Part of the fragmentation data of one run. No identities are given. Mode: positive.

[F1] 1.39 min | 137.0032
pk 125.010 203 / pk 119.122 61 / pk 118.994 40 /
pk 116.008 66 / pk 105.017 61 / pk 104.015 408 /
pk 102.962 54 / pk 101.997 48 / pk 97.006 418 /
pk 95.999 999 / pk 95.010 479 / pk 91.986 60 /
pk 90.948 45 / pk 89.999 62 / pk 87.964 62 /
pk 87.928 38 / pk 86.993 836 / pk 86.005 263 /
pk 78.013 93 / pk 77.987 258 / pk 76.995 155 /
pk 71.005 48

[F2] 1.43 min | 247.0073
pk 209.944 40 / pk 199.045 50 / pk 189.916 85 /
pk 187.929 46 / pk 187.002 780 / pk 186.974 47 /
pk 186.929 429 / pk 177.017 65 / pk 171.981 44 /
pk 171.905 413 / pk 168.990 332 / pk 168.917 189 /
pk 166.995 40 / pk 159.008 999 / pk 157.010 48 /
pk 153.894 141 / pk 143.983 394 / pk 143.012 805 /
pk 140.996 166 / pk 125.970 123 / pk 125.002 389 /
pk 108.913 50

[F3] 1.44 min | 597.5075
pk 565.967 144 / pk 545.961 239 / pk 545.484 160 /
pk 537.511 230 / pk 528.997 381 / pk 528.495 999 /
pk 519.997 247 / pk 519.492 342 / pk 507.501 145 /
pk 498.497 81 / pk 451.946 70 / pk 451.496 141 /
pk 442.485 81 / pk 250.914 71 / pk 247.937 117 /
pk 237.978 64 / pk 175.990 85 / pk 172.996 124 /
pk 168.976 65 / pk 154.988 133 / pk 136.973 193 /
pk 95.010 175

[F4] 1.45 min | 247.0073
pk 191.908 29 / pk 189.917 101 / pk 187.002 652 /
pk 186.929 282 / pk 185.005 70 / pk 172.905 30 /
pk 171.903 250 / pk 168.993 179 / pk 168.918 178 /
pk 159.007 999 / pk 153.891 145 / pk 143.984 449 /
pk 143.011 505 / pk 140.996 92 / pk 127.989 39 /
pk 126.923 36 / pk 125.971 67 / pk 125.002 168 /
pk 109.980 45 / pk 99.003 71 / pk 90.901 119 /
pk 82.035 39

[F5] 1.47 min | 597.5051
pk 565.965 107 / pk 538.002 50 / pk 537.506 161 /
pk 529.715 59 / pk 528.990 68 / pk 528.498 999 /
pk 519.661 51 / pk 519.492 329 / pk 507.497 51 /
pk 498.499 125 / pk 453.956 62 / pk 451.485 79 /
pk 442.483 53 / pk 433.951 88 / pk 395.997 67 /
pk 395.485 76 / pk 256.959 49 / pk 247.933 80 /
pk 238.954 62 / pk 172.996 119 / pk 170.959 156 /
pk 154.986 207

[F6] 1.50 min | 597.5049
pk 566.969 62 / pk 565.972 71 / pk 537.506 152 /
pk 529.489 65 / pk 529.002 175 / pk 528.497 999 /
pk 519.491 232 / pk 507.501 105 / pk 480.501 47 /
pk 453.957 47 / pk 451.987 45 / pk 451.496 57 /
pk 433.953 49 / pk 413.927 43 / pk 265.944 44 /
pk 175.991 56 / pk 173.993 66 / pk 172.997 65 /
pk 170.957 56 / pk 154.986 86 / pk 152.947 137 /
pk 136.973 148

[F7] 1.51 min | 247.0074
pk 204.941 38 / pk 189.914 40 / pk 187.003 532 /
pk 186.928 454 / pk 186.017 28 / pk 177.014 30 /
pk 171.905 236 / pk 168.992 195 / pk 168.918 200 /
pk 166.983 28 / pk 159.008 999 / pk 153.896 83 /
pk 143.985 296 / pk 143.014 330 / pk 142.980 31 /
pk 140.995 116 / pk 126.924 55 / pk 125.973 41 /
pk 124.999 240 / pk 109.979 28 / pk 97.000 64 /
pk 90.904 70

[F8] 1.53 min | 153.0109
pk 143.968 64 / pk 141.986 440 / pk 141.016 192 /
pk 140.982 518 / pk 139.003 67 / pk 135.065 59 /
pk 132.013 92 / pk 123.981 42 / pk 123.008 321 /
pk 118.012 87 / pk 111.021 89 / pk 110.020 181 /
pk 108.987 92 / pk 108.955 67 / pk 104.997 191 /
pk 104.981 53 / pk 104.958 50 / pk 101.012 188 /
pk 97.007 999 / pk 88.961 100 / pk 79.022 69 /
pk 78.998 384

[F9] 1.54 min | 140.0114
pk 134.970 116 / pk 127.952 100 / pk 126.981 125 /
pk 125.971 210 / pk 124.961 227 / pk 116.999 268 /
pk 110.013 328 / pk 107.961 81 / pk 106.953 146 /
pk 99.005 335 / pk 97.993 154 / pk 97.007 999 /
pk 81.020 110 / pk 78.997 547

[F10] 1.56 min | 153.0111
pk 141.986 177 / pk 141.015 253 / pk 140.980 242 /
pk 139.002 122 / pk 132.016 149 / pk 127.002 133 /
pk 125.004 44 / pk 123.008 245 / pk 122.968 67 /
pk 118.015 77 / pk 110.019 259 / pk 109.013 149 /
pk 108.991 265 / pk 106.987 48 / pk 104.995 79 /
pk 104.959 87 / pk 101.014 138 / pk 97.007 999 /
pk 92.008 45 / pk 88.991 70 / pk 78.997 397 /
pk 72.927 50

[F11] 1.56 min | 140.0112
pk 135.952 73 / pk 125.948 66 / pk 124.967 234 /
pk 123.970 72 / pk 122.967 66 / pk 120.967 54 /
pk 119.014 65 / pk 117.013 97 / pk 115.018 66 /
pk 106.991 67 / pk 99.003 713 / pk 97.007 999 /
pk 96.968 44 / pk 94.974 83 / pk 88.993 59 /
pk 78.984 64 / pk 78.952 114

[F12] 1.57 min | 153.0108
pk 142.997 53 / pk 141.990 95 / pk 141.017 275 /
pk 140.979 291 / pk 138.998 49 / pk 136.934 40 /
pk 132.016 153 / pk 124.986 72 / pk 123.150 40 /
pk 123.006 248 / pk 122.968 120 / pk 120.035 49 /
pk 110.018 66 / pk 109.012 82 / pk 108.990 75 /
pk 106.974 41 / pk 104.995 260 / pk 103.984 56 /
pk 101.013 149 / pk 97.007 999 / pk 88.993 68 /
pk 78.997 455

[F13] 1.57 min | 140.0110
pk 129.967 32 / pk 125.975 52 / pk 125.002 166 /
pk 124.965 157 / pk 122.988 41 / pk 122.969 78 /
pk 118.994 159 / pk 117.012 56 / pk 115.017 38 /
pk 111.024 65 / pk 110.010 40 / pk 104.957 48 /
pk 101.993 89 / pk 99.003 142 / pk 97.007 999 /
pk 78.999 125

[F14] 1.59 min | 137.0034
pk 126.012 53 / pk 125.014 206 / pk 120.979 36 /
pk 116.004 75 / pk 104.097 21 / pk 104.015 904 /
pk 103.009 55 / pk 102.951 74 / pk 97.007 164 /
pk 95.999 834 / pk 95.010 999 / pk 94.065 59 /
pk 88.994 59 / pk 87.998 95 / pk 87.927 32 /
pk 87.101 51 / pk 86.993 852 / pk 86.001 44 /
pk 78.995 92 / pk 78.035 23 / pk 77.988 464 /
pk 74.974 50

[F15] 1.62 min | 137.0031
pk 125.010 112 / pk 116.007 232 / pk 107.996 51 /
pk 105.003 55 / pk 104.014 473 / pk 103.987 85 /
pk 101.996 42 / pk 97.010 133 / pk 96.992 40 /
pk 95.998 999 / pk 95.010 939 / pk 93.888 53 /
pk 89.964 60 / pk 87.990 124 / pk 87.085 46 /
pk 86.993 853 / pk 86.002 211 / pk 79.024 45 /
pk 78.992 51 / pk 77.988 353 / pk 76.995 63 /
pk 72.928 52

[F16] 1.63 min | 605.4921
pk 576.488 47 / pk 575.488 236 / pk 565.967 50 /
pk 546.492 107 / pk 545.997 229 / pk 545.490 774 /
pk 536.479 108 / pk 489.471 47 / pk 321.929 67 /
pk 268.929 48 / pk 247.934 111 / pk 188.969 174 /
pk 173.946 101 / pk 172.952 73 / pk 171.964 70 /
pk 170.958 999 / pk 168.961 62 / pk 155.934 222 /
pk 152.948 541 / pk 150.953 103 / pk 137.924 95 /
pk 123.011 60

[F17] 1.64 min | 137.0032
pk 125.012 147 / pk 122.967 39 / pk 121.980 38 /
pk 118.946 51 / pk 116.993 32 / pk 116.123 36 /
pk 116.007 45 / pk 110.021 29 / pk 108.007 51 /
pk 106.999 97 / pk 104.014 559 / pk 99.003 141 /
pk 97.005 187 / pk 95.999 954 / pk 95.009 999 /
pk 90.948 43 / pk 87.996 245 / pk 87.931 69 /
pk 86.993 941 / pk 86.003 152 / pk 77.986 251 /
pk 76.994 44

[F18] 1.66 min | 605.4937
pk 575.992 41 / pk 575.490 178 / pk 565.960 110 /
pk 546.491 72 / pk 545.990 259 / pk 545.489 867 /
pk 536.490 106 / pk 527.986 46 / pk 339.945 44 /
pk 250.906 40 / pk 247.933 70 / pk 188.969 127 /
pk 173.945 78 / pk 172.953 71 / pk 171.960 75 /
pk 170.958 999 / pk 168.960 49 / pk 155.934 233 /
pk 152.948 529 / pk 150.949 87 / pk 137.922 84 /
pk 123.993 62

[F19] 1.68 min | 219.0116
pk 219.011 119 / pk 207.962 32 / pk 201.000 31 /
pk 196.961 43 / pk 185.023 44 / pk 177.008 57 /
pk 168.967 37 / pk 159.008 999 / pk 158.981 47 /
pk 158.954 117 / pk 145.966 37 / pk 144.973 48 /
pk 143.986 261 / pk 143.929 75 / pk 142.992 42 /
pk 140.996 132 / pk 125.971 94 / pk 120.990 36 /
pk 99.002 39 / pk 92.975 34 / pk 84.874 30 /
pk 79.017 41

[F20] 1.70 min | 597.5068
pk 566.950 50 / pk 565.973 146 / pk 545.971 58 /
pk 545.479 94 / pk 537.499 103 / pk 529.500 165 /
pk 529.000 255 / pk 528.496 999 / pk 519.992 49 /
pk 519.495 236 / pk 507.501 91 / pk 498.486 169 /
pk 454.943 47 / pk 451.492 114 / pk 442.483 52 /
pk 395.983 53 / pk 321.935 50 / pk 309.052 60 /
pk 170.960 70 / pk 154.985 115 / pk 152.951 54 /
pk 136.971 102

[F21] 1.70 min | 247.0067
pk 189.916 138 / pk 187.002 756 / pk 186.930 340 /
pk 171.904 253 / pk 168.991 296 / pk 168.920 197 /
pk 166.995 89 / pk 161.023 58 / pk 160.008 72 /
pk 159.008 999 / pk 155.882 55 / pk 153.895 120 /
pk 143.984 379 / pk 143.011 444 / pk 141.985 66 /
pk 140.996 173 / pk 125.973 100 / pk 125.002 292 /
pk 124.089 78 / pk 108.912 153 / pk 99.002 151 /
pk 90.902 142

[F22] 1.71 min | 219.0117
pk 219.015 157 / pk 200.999 59 / pk 193.007 51 /
pk 176.982 39 / pk 175.067 38 / pk 168.954 44 /
pk 159.007 999 / pk 149.042 34 / pk 146.060 57 /
pk 145.976 38 / pk 144.055 41 / pk 143.983 463 /
pk 141.987 46 / pk 140.996 282 / pk 140.007 70 /
pk 134.957 33 / pk 125.975 42 / pk 125.958 34 /
pk 122.984 70 / pk 99.004 118 / pk 97.009 45 /
pk 79.020 55

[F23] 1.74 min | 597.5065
pk 566.944 48 / pk 565.966 51 / pk 545.953 117 /
pk 538.005 78 / pk 537.499 111 / pk 529.499 126 /
pk 528.995 143 / pk 528.495 999 / pk 519.994 160 /
pk 519.492 408 / pk 507.502 100 / pk 498.500 213 /
pk 454.925 93 / pk 451.496 71 / pk 426.111 61 /
pk 395.485 70 / pk 370.983 48 / pk 247.934 114 /
pk 186.997 52 / pk 174.058 68 / pk 170.959 59 /
pk 154.990 70

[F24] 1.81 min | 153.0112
pk 150.965 74 / pk 141.988 329 / pk 141.016 462 /
pk 140.981 445 / pk 139.000 167 / pk 132.013 60 /
pk 126.997 97 / pk 123.008 367 / pk 118.018 153 /
pk 115.016 100 / pk 110.019 268 / pk 109.011 124 /
pk 108.990 255 / pk 104.996 441 / pk 104.956 134 /
pk 101.012 139 / pk 100.005 62 / pk 97.006 999 /
pk 92.997 59 / pk 90.978 209 / pk 88.993 91 /
pk 78.997 661

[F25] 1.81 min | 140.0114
pk 136.955 97 / pk 126.987 147 / pk 125.031 76 /
pk 124.981 107 / pk 124.964 150 / pk 123.977 71 /
pk 123.924 90 / pk 122.986 74 / pk 122.949 99 /
pk 119.008 141 / pk 117.945 47 / pk 117.013 69 /
pk 110.007 215 / pk 109.970 129 / pk 109.014 177 /
pk 104.959 67 / pk 99.003 448 / pk 97.007 999 /
pk 91.003 160 / pk 80.988 82 / pk 78.995 220

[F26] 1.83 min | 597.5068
pk 565.966 115 / pk 545.494 53 / pk 537.503 53 /
pk 529.495 151 / pk 529.004 294 / pk 528.500 999 /
pk 519.992 50 / pk 519.489 243 / pk 507.497 130 /
pk 498.499 75 / pk 472.495 54 / pk 451.491 68 /
pk 395.482 59 / pk 361.946 52 / pk 321.931 63 /
pk 256.969 58 / pk 247.933 80 / pk 172.996 67 /
pk 170.959 54 / pk 168.978 57 / pk 154.986 83 /
pk 136.975 76

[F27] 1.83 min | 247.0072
pk 189.914 68 / pk 187.003 679 / pk 186.929 480 /
pk 171.981 46 / pk 171.904 484 / pk 168.991 421 /
pk 168.918 200 / pk 166.995 46 / pk 159.007 999 /
pk 158.975 39 / pk 157.014 54 / pk 153.893 143 /
pk 143.981 213 / pk 143.010 326 / pk 140.996 263 /
pk 127.988 56 / pk 125.001 207 / pk 123.009 54 /
pk 109.976 58 / pk 108.913 73 / pk 90.903 53 /
pk 79.025 35

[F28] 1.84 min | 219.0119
pk 219.008 119 / pk 203.989 42 / pk 200.999 105 /
pk 198.980 51 / pk 168.948 58 / pk 159.009 999 /
pk 152.968 87 / pk 145.980 104 / pk 143.982 440 /
pk 143.931 57 / pk 142.977 68 / pk 140.994 254 /
pk 126.962 49 / pk 125.970 45 / pk 124.077 49 /
pk 120.023 60 / pk 97.009 150 / pk 95.957 52 /
pk 92.061 72 / pk 90.980 46 / pk 82.063 42 /
pk 80.991 52

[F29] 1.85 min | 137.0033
pk 118.920 27 / pk 116.006 60 / pk 107.004 21 /
pk 104.014 351 / pk 102.957 73 / pk 96.998 47 /
pk 95.998 999 / pk 95.883 44 / pk 95.010 781 /
pk 90.003 40 / pk 88.873 32 / pk 87.926 31 /
pk 86.993 676 / pk 86.972 33 / pk 86.003 259 /
pk 81.986 66 / pk 79.996 37 / pk 78.014 45 /
pk 77.988 230 / pk 76.997 57 / pk 74.014 34 /
pk 69.988 38

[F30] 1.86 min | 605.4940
pk 575.494 187 / pk 566.491 74 / pk 565.974 104 /
pk 546.486 84 / pk 545.994 216 / pk 545.488 999 /
pk 536.488 97 / pk 527.484 76 / pk 489.475 72 /
pk 299.927 90 / pk 265.940 66 / pk 254.971 70 /
pk 247.927 114 / pk 188.967 131 / pk 173.944 66 /
pk 171.958 66 / pk 170.959 776 / pk 168.965 78 /
pk 155.934 160 / pk 152.947 421 / pk 150.954 132 /
pk 137.925 66

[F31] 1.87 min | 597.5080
pk 529.515 73 / pk 529.003 159 / pk 528.497 999 /
pk 519.486 246 / pk 451.486 75 / pk 442.488 112 /
pk 411.137 98 / pk 395.487 60 / pk 348.999 63 /
pk 345.024 147 / pk 299.929 105 / pk 260.985 109 /
pk 248.987 98 / pk 234.993 60 / pk 209.961 58 /
pk 191.070 75 / pk 186.964 63 / pk 185.944 60 /
pk 182.978 148 / pk 178.062 94 / pk 177.057 94 /
pk 149.057 135

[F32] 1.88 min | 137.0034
pk 125.010 77 / pk 123.053 53 / pk 120.963 56 /
pk 118.947 33 / pk 118.001 38 / pk 116.107 42 /
pk 116.007 130 / pk 105.005 69 / pk 104.014 203 /
pk 100.997 55 / pk 97.007 34 / pk 95.998 726 /
pk 95.009 999 / pk 87.931 91 / pk 87.057 52 /
pk 86.993 543 / pk 86.003 435 / pk 79.021 38 /
pk 78.995 149 / pk 78.033 34 / pk 77.990 213 /
pk 69.974 34

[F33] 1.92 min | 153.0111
pk 141.985 251 / pk 141.017 532 / pk 140.980 245 /
pk 137.064 101 / pk 137.023 136 / pk 123.007 283 /
pk 122.967 121 / pk 118.019 720 / pk 110.019 201 /
pk 108.991 191 / pk 105.045 97 / pk 104.997 208 /
pk 103.050 107 / pk 101.013 188 / pk 97.006 999 /
pk 90.980 198 / pk 90.953 196 / pk 88.974 106 /
pk 79.020 92 / pk 78.996 332 / pk 74.926 91 /
pk 70.956 101

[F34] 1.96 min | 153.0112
pk 150.967 56 / pk 141.991 153 / pk 141.017 334 /
pk 140.980 245 / pk 132.014 56 / pk 131.017 50 /
pk 127.002 101 / pk 123.008 296 / pk 122.990 51 /
pk 122.968 93 / pk 111.013 75 / pk 110.020 292 /
pk 109.010 248 / pk 104.993 160 / pk 102.927 50 /
pk 101.014 301 / pk 97.007 999 / pk 90.946 49 /
pk 88.993 103 / pk 87.910 55 / pk 79.018 120 /
pk 78.996 612

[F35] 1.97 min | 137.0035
pk 134.982 42 / pk 116.005 46 / pk 113.017 51 /
pk 108.011 129 / pk 107.995 82 / pk 104.015 517 /
pk 102.952 49 / pk 98.004 47 / pk 97.002 139 /
pk 95.999 968 / pk 95.008 930 / pk 88.998 115 /
pk 88.001 102 / pk 87.984 80 / pk 87.918 89 /
pk 87.109 112 / pk 86.992 999 / pk 86.003 699 /
pk 78.987 57 / pk 77.987 707 / pk 76.996 87 /
pk 69.983 112

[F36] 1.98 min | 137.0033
pk 125.016 82 / pk 120.964 47 / pk 116.006 92 /
pk 104.012 268 / pk 100.994 58 / pk 100.132 30 /
pk 97.994 31 / pk 97.003 192 / pk 95.998 828 /
pk 95.009 999 / pk 91.987 36 / pk 89.085 32 /
pk 87.930 35 / pk 87.019 36 / pk 86.993 549 /
pk 86.099 33 / pk 86.004 125 / pk 78.009 42 /
pk 77.988 117 / pk 76.994 69 / pk 75.091 50 /
pk 69.976 37

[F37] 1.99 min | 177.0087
pk 147.008 122 / pk 146.008 39 / pk 129.988 23 /
pk 126.009 119 / pk 125.011 145 / pk 117.998 70 /
pk 117.003 205 / pk 116.005 190 / pk 108.995 62 /
pk 106.015 34 / pk 105.013 100 / pk 104.014 446 /
pk 97.997 21 / pk 97.004 116 / pk 96.006 275 /
pk 95.009 999 / pk 87.992 103 / pk 86.992 159 /
pk 86.003 287 / pk 78.992 34 / pk 77.994 32 /
pk 76.998 80

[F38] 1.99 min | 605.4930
pk 575.990 57 / pk 575.484 150 / pk 566.982 67 /
pk 545.990 294 / pk 545.490 839 / pk 527.979 57 /
pk 454.937 50 / pk 434.953 53 / pk 383.453 49 /
pk 321.929 104 / pk 307.097 58 / pk 250.911 86 /
pk 247.934 82 / pk 188.969 232 / pk 173.941 54 /
pk 171.959 87 / pk 170.958 999 / pk 155.933 299 /
pk 153.949 80 / pk 152.948 483 / pk 137.923 206 /
pk 95.010 54

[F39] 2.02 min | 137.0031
pk 125.012 105 / pk 116.006 193 / pk 108.009 40 /
pk 107.003 51 / pk 105.003 43 / pk 104.014 386 /
pk 102.951 90 / pk 99.007 23 / pk 98.106 38 /
pk 97.004 68 / pk 96.870 23 / pk 95.999 691 /
pk 95.970 62 / pk 95.009 999 / pk 87.996 115 /
pk 87.928 27 / pk 86.994 752 / pk 86.003 626 /
pk 81.959 40 / pk 77.989 286 / pk 74.010 40

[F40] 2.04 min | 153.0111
pk 142.994 95 / pk 141.988 288 / pk 141.017 529 /
pk 140.979 433 / pk 139.000 153 / pk 127.002 148 /
pk 125.960 93 / pk 123.008 461 / pk 122.968 90 /
pk 118.986 70 / pk 118.018 534 / pk 114.002 77 /
pk 110.018 435 / pk 109.013 252 / pk 108.989 342 /
pk 104.993 383 / pk 101.013 511 / pk 97.007 999 /
pk 90.982 123 / pk 87.905 90 / pk 79.020 153 /
pk 78.997 561

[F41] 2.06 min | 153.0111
pk 150.964 81 / pk 141.986 260 / pk 141.016 385 /
pk 140.978 403 / pk 139.002 168 / pk 125.958 67 /
pk 125.002 56 / pk 123.008 367 / pk 122.970 146 /
pk 118.988 91 / pk 118.018 183 / pk 112.017 57 /
pk 110.020 390 / pk 109.011 141 / pk 108.988 139 /
pk 106.974 124 / pk 104.996 355 / pk 101.014 436 /
pk 100.007 136 / pk 97.007 999 / pk 78.997 410 /
pk 74.930 52

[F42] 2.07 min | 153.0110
pk 143.967 47 / pk 141.989 153 / pk 141.016 268 /
pk 140.979 207 / pk 139.000 69 / pk 127.005 59 /
pk 124.008 41 / pk 123.009 212 / pk 118.017 81 /
pk 115.019 39 / pk 111.022 64 / pk 110.020 136 /
pk 109.012 114 / pk 106.971 53 / pk 104.994 58 /
pk 104.959 44 / pk 101.013 177 / pk 97.007 999 /
pk 90.979 45 / pk 88.989 75 / pk 79.018 37 /
pk 78.996 442

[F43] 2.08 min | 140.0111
pk 131.993 87 / pk 127.949 66 / pk 126.969 46 /
pk 125.959 102 / pk 125.000 311 / pk 124.964 592 /
pk 123.973 119 / pk 110.012 144 / pk 105.962 68 /
pk 104.994 58 / pk 104.960 137 / pk 101.995 81 /
pk 99.004 525 / pk 97.008 999 / pk 96.971 140 /
pk 91.959 121 / pk 80.992 227 / pk 80.976 35 /
pk 78.997 410

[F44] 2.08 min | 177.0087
pk 158.989 32 / pk 147.005 69 / pk 146.009 56 /
pk 127.007 34 / pk 126.009 117 / pk 125.011 215 /
pk 118.002 65 / pk 117.004 146 / pk 116.006 310 /
pk 108.999 63 / pk 106.008 49 / pk 105.012 77 /
pk 104.014 497 / pk 97.003 77 / pk 96.006 297 /
pk 95.009 999 / pk 91.054 31 / pk 88.000 49 /
pk 86.994 139 / pk 86.004 268 / pk 77.989 78 /
pk 77.001 81

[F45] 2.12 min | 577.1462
pk 457.106 288 / pk 439.094 223 / pk 412.116 73 /
pk 411.115 999 / pk 330.088 865 / pk 313.060 447 /
pk 309.068 71 / pk 296.052 67 / pk 295.049 586 /
pk 292.071 320 / pk 283.064 112 / pk 277.040 80 /
pk 271.058 65 / pk 237.027 71 / pk 221.080 185 /
pk 220.074 107 / pk 220.050 152 / pk 219.017 90 /
pk 211.046 69 / pk 191.072 76 / pk 179.070 396 /
pk 85.026 72

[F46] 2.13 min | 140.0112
pk 135.024 156 / pk 131.998 139 / pk 127.021 168 /
pk 126.981 128 / pk 125.976 91 / pk 124.963 431 /
pk 120.992 343 / pk 118.996 87 / pk 118.019 173 /
pk 117.014 181 / pk 110.985 130 / pk 109.978 102 /
pk 106.956 179 / pk 104.997 132 / pk 104.966 100 /
pk 99.002 999 / pk 97.006 993 / pk 96.984 137 /
pk 88.993 112 / pk 78.994 142

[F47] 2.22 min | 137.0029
pk 125.012 113 / pk 120.970 49 / pk 116.994 90 /
pk 116.006 173 / pk 109.111 62 / pk 108.994 58 /
pk 108.013 55 / pk 107.996 58 / pk 105.010 49 /
pk 104.011 466 / pk 100.937 51 / pk 95.999 995 /
pk 95.856 50 / pk 95.009 999 / pk 87.932 76 /
pk 86.993 733 / pk 86.005 169 / pk 84.997 55 /
pk 80.995 60 / pk 77.985 127 / pk 77.000 154 /
pk 74.974 50

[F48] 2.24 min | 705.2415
pk 616.212 230 / pk 615.215 325 / pk 421.134 140 /
pk 407.134 142 / pk 393.135 253 / pk 379.132 216 /
pk 365.126 159 / pk 351.122 235 / pk 277.110 328 /
pk 273.076 180 / pk 245.080 999 / pk 223.095 198 /
pk 221.080 366 / pk 217.088 164 / pk 203.071 812 /
pk 192.074 145 / pk 191.072 583 / pk 179.070 533 /
pk 175.081 133 / pk 163.074 168 / pk 137.059 336 /
pk 109.025 178

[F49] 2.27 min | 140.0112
pk 124.962 457 / pk 119.013 121 / pk 110.010 330 /
pk 109.938 66 / pk 108.970 52 / pk 106.956 118 /
pk 101.982 158 / pk 99.003 649 / pk 97.007 999 /
pk 95.028 98 / pk 93.984 106 / pk 80.991 190 /
pk 78.998 323 / pk 76.964 110

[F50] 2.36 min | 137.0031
pk 125.012 125 / pk 120.960 50 / pk 116.006 143 /
pk 107.992 58 / pk 107.001 32 / pk 106.010 54 /
pk 104.014 482 / pk 102.952 65 / pk 100.937 35 /
pk 95.999 600 / pk 95.091 38 / pk 95.008 713 /
pk 92.003 38 / pk 90.948 32 / pk 87.994 133 /
pk 86.992 999 / pk 86.004 175 / pk 78.994 72 /
pk 77.989 189 / pk 76.997 99 / pk 74.011 34 /
pk 71.929 37

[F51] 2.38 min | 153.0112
pk 141.986 162 / pk 141.015 264 / pk 140.981 234 /
pk 139.000 245 / pk 127.915 53 / pk 125.977 62 /
pk 125.003 80 / pk 123.007 309 / pk 122.970 128 /
pk 118.016 268 / pk 110.017 85 / pk 109.012 167 /
pk 106.993 67 / pk 105.046 75 / pk 104.997 204 /
pk 101.016 205 / pk 97.008 999 / pk 90.977 68 /
pk 89.903 62 / pk 79.019 207 / pk 78.996 478 /
pk 72.936 128

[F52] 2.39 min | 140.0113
pk 137.022 81 / pk 124.968 277 / pk 122.983 65 /
pk 120.991 74 / pk 117.011 45 / pk 110.007 121 /
pk 108.973 144 / pk 107.961 93 / pk 102.102 126 /
pk 101.991 114 / pk 99.003 665 / pk 97.056 45 /
pk 97.006 999 / pk 88.991 160 / pk 80.993 120 /
pk 79.019 104 / pk 78.998 378

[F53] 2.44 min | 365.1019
pk 365.100 999 / pk 347.093 72 / pk 319.095 119 /
pk 311.976 13 / pk 307.097 21 / pk 304.073 22 /
pk 287.068 28 / pk 279.112 16 / pk 249.035 22 /
pk 229.098 25 / pk 229.074 17 / pk 215.060 16 /
pk 194.042 14 / pk 182.036 14 / pk 177.058 20 /
pk 159.004 16 / pk 157.066 15 / pk 156.084 13 /
pk 148.074 22 / pk 132.020 14 / pk 113.060 13 /
pk 96.041 18

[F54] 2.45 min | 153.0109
pk 141.987 151 / pk 141.018 444 / pk 140.980 405 /
pk 139.003 166 / pk 137.927 111 / pk 127.002 93 /
pk 123.006 362 / pk 122.967 125 / pk 120.025 91 /
pk 118.016 377 / pk 115.017 96 / pk 110.016 211 /
pk 109.017 118 / pk 103.954 56 / pk 101.014 512 /
pk 97.008 999 / pk 91.947 54 / pk 88.988 69 /
pk 88.949 56 / pk 86.021 65 / pk 79.020 88 /
pk 78.994 318

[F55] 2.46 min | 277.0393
pk 262.052 97 / pk 251.113 121 / pk 247.076 100 /
pk 242.045 222 / pk 236.086 120 / pk 234.975 93 /
pk 216.016 106 / pk 209.097 117 / pk 175.126 127 /
pk 172.845 93 / pk 172.021 124 / pk 168.960 142 /
pk 165.973 90 / pk 158.065 227 / pk 153.942 95 /
pk 152.067 98 / pk 149.108 999 / pk 148.097 368 /
pk 146.059 199 / pk 134.085 117 / pk 120.940 96 /
pk 87.081 112

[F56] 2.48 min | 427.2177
pk 331.193 180 / pk 313.179 44 / pk 304.200 79 /
pk 303.197 619 / pk 286.190 194 / pk 285.186 999 /
pk 267.177 54 / pk 258.195 65 / pk 257.191 268 /
pk 257.154 39 / pk 241.197 104 / pk 240.183 44 /
pk 239.182 212 / pk 211.149 134 / pk 197.133 47 /
pk 183.118 58 / pk 169.101 68 / pk 159.117 39 /
pk 157.102 77 / pk 155.085 45 / pk 145.102 35 /
pk 79.020 199

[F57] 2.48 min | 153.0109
pk 143.966 58 / pk 141.988 179 / pk 141.017 350 /
pk 140.979 189 / pk 139.002 163 / pk 123.007 189 /
pk 122.975 54 / pk 118.015 47 / pk 115.018 49 /
pk 115.002 42 / pk 110.019 205 / pk 108.980 48 /
pk 104.997 71 / pk 101.013 133 / pk 97.008 999 /
pk 90.979 92 / pk 88.996 67 / pk 79.020 119 /
pk 78.997 202 / pk 74.935 76 / pk 74.913 42 /
pk 72.940 51

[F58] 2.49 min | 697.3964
pk 350.204 24 / pk 349.199 72 / pk 332.195 29 /
pk 331.191 356 / pk 313.182 48 / pk 304.200 125 /
pk 303.198 580 / pk 286.189 117 / pk 285.186 999 /
pk 267.176 63 / pk 257.190 200 / pk 242.199 20 /
pk 241.196 52 / pk 240.187 36 / pk 239.180 118 /
pk 211.147 95 / pk 185.134 28 / pk 157.105 33 /
pk 145.100 25 / pk 135.120 41 / pk 95.088 26 /
pk 81.070 22

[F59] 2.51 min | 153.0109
pk 150.958 55 / pk 143.013 77 / pk 141.991 136 /
pk 141.017 395 / pk 140.979 278 / pk 138.999 48 /
pk 132.014 292 / pk 124.999 42 / pk 124.006 75 /
pk 123.977 85 / pk 123.007 254 / pk 118.016 206 /
pk 110.017 128 / pk 109.012 61 / pk 108.987 44 /
pk 108.957 42 / pk 104.995 297 / pk 101.012 135 /
pk 97.007 999 / pk 90.980 112 / pk 79.020 83 /
pk 78.997 315

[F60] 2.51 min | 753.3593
pk 390.180 32 / pk 389.180 205 / pk 388.175 999 /
pk 342.168 51 / pk 254.100 105 / pk 208.095 32 /
pk 187.076 47 / pk 185.059 86 / pk 180.098 24

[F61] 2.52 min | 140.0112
pk 135.959 39 / pk 127.991 187 / pk 127.965 109 /
pk 125.971 46 / pk 124.997 287 / pk 124.963 321 /
pk 122.969 235 / pk 117.016 282 / pk 110.011 139 /
pk 108.970 80 / pk 106.953 85 / pk 105.966 88 /
pk 99.003 915 / pk 97.008 999 / pk 96.993 130 /
pk 90.992 97 / pk 80.992 97 / pk 78.997 441 /
pk 77.961 104

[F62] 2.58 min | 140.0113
pk 127.972 78 / pk 125.969 101 / pk 125.001 155 /
pk 124.968 627 / pk 120.991 155 / pk 117.005 162 /
pk 115.010 198 / pk 110.007 139 / pk 108.969 123 /
pk 106.991 157 / pk 99.004 911 / pk 98.003 260 /
pk 97.008 999 / pk 92.989 153 / pk 91.941 44 /
pk 80.980 142 / pk 80.000 66 / pk 79.018 95 /
pk 78.997 490

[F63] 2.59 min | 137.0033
pk 125.011 44 / pk 116.994 25 / pk 116.005 38 /
pk 109.988 50 / pk 108.011 82 / pk 106.027 24 /
pk 104.014 368 / pk 100.942 25 / pk 97.007 25 /
pk 95.998 744 / pk 95.978 40 / pk 95.116 26 /
pk 95.008 773 / pk 87.998 53 / pk 87.930 41 /
pk 86.994 999 / pk 86.003 326 / pk 80.058 24 /
pk 77.988 231 / pk 76.998 23 / pk 74.014 88 /
pk 71.079 28

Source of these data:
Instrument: Maxis II HD Bruker q-TOF
Run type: standard
Study: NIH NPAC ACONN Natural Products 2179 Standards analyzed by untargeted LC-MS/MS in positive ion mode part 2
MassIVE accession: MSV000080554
